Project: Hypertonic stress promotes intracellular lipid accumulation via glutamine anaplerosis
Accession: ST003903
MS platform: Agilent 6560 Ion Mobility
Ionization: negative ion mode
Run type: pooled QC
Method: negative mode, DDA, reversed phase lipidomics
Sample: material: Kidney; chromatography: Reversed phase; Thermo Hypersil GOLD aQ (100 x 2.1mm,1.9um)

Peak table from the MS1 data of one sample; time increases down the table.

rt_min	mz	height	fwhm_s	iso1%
19.59	547.0260	4.4e3	43	-
19.59	242.9890	4.2e3	61	-
19.59	315.0078	4.0e3	37	-
19.59	673.0363	4.0e3	56	-
19.59	353.0061	4.0e3	14	-
19.59	331.0051	3.8e3	13	-
19.59	377.0131	3.8e3	8	-
19.59	443.0109	3.7e3	12	-
19.59	763.0445	3.5e3	62	-
19.61	381.0066	4.9e3	30	-
19.61	321.0056	4.7e3	28	-
19.61	246.9994	4.5e3	40	-
19.61	286.9995	4.5e3	7	-
19.61	379.0055	4.0e3	10	-
19.61	439.0126	3.8e3	14	-
19.62	357.0007	4.5e3	22	-
19.62	683.0407	4.2e3	16	-
19.62	335.0059	4.1e3	51	-
19.62	375.0038	3.7e3	9	-
19.62	301.0077	5.0e3	8	-
19.62	280.9988	4.3e3	27	-
19.62	262.9929	3.7e3	11	-
19.62	555.0226	3.6e3	30	-
19.64	319.0021	5.9e3	107	-
19.64	561.0220	4.1e3	7	-
19.64	769.0472	3.7e3	34	-
19.64	581.0296	3.6e3	24	-
19.65	387.0171	4.6e3	12	-
19.65	625.0333	4.4e3	35	-
19.65	327.0048	3.8e3	28	-
19.65	585.0224	3.7e3	8	-
19.65	451.0198	3.6e3	15	-
19.67	533.0240	4.5e3	42	-
19.67	587.0317	4.5e3	19	-
19.67	333.0148	4.3e3	5	-
19.67	431.0117	4.2e3	47	-
19.67	615.0290	3.9e3	32	-
19.68	345.0079	4.1e3	26	-
19.68	495.0204	3.8e3	57	-
19.68	367.0056	3.8e3	11	-
19.68	617.0315	3.7e3	21	-
19.69	423.0101	5.6e3	226	-
19.69	401.0085	5.3e3	27	-
19.69	469.0220	4.8e3	6	-
19.69	483.0104	4.5e3	18	-
19.69	691.0383	4.4e3	103	-
19.69	329.0034	4.2e3	23	-
19.69	509.0196	4.2e3	20	-
19.69	595.0263	4.2e3	32	-
19.69	533.0232	3.7e3	18	-
19.69	335.0036	3.6e3	10	-
19.69	425.0121	3.6e3	29	-
19.70	321.0123	4.5e3	19	-
19.70	525.0232	3.9e3	69	-
19.70	507.0198	3.8e3	39	-
19.70	777.0438	3.7e3	74	-
19.70	823.0475	3.6e3	93	-
19.70	317.0017	3.6e3	9	-
19.72	549.0223	4.5e3	50	-
19.72	693.0371	4.4e3	154	-
19.72	623.0301	4.0e3	17	-
19.73	204.9904	5.4e3	281	-
19.73	276.9952	4.6e3	44	-
19.73	349.0059	4.2e3	13	-
19.73	715.0387	4.0e3	46	-
19.73	703.0411	3.8e3	158	-
19.73	429.0147	3.7e3	22	-
19.74	433.0121	5.0e3	15	-
19.74	597.0277	4.4e3	40	-
19.74	449.0186	4.2e3	28	-
19.74	537.0219	4.0e3	51	-
19.74	681.0367	3.6e3	104	-
19.74	865.0540	3.6e3	112	-
19.74	377.0063	3.5e3	10	-
19.75	301.0048	4.3e3	5	-
19.75	683.0346	4.0e3	27	-
19.77	371.0097	4.8e3	33	-
19.77	375.0101	4.5e3	11	-
19.77	567.0229	3.9e3	32	-
19.77	407.0080	3.8e3	36	-
19.77	559.0305	3.7e3	7	-
19.77	479.0181	3.6e3	8	-
19.79	677.0350	4.2e3	83	-
19.79	264.9918	4.1e3	13	-
19.79	425.0171	3.7e3	16	-
19.79	443.0176	3.7e3	18	-
19.80	551.0269	4.6e3	269	-
19.80	705.0314	4.1e3	5	-
19.80	493.0228	3.6e3	22	-
19.80	411.0165	3.5e3	9	-
19.81	286.9960	5.2e3	20	-
19.81	397.0122	4.2e3	29	-
19.81	435.0135	4.1e3	48	-
19.81	609.0314	4.1e3	21	-
19.81	729.0408	4.0e3	77	-
19.81	471.0149	3.9e3	23	-
19.81	274.9957	3.9e3	19	-
19.81	361.0051	3.8e3	12	-
19.83	513.0209	5.1e3	79	-
19.83	531.0270	4.1e3	11	-
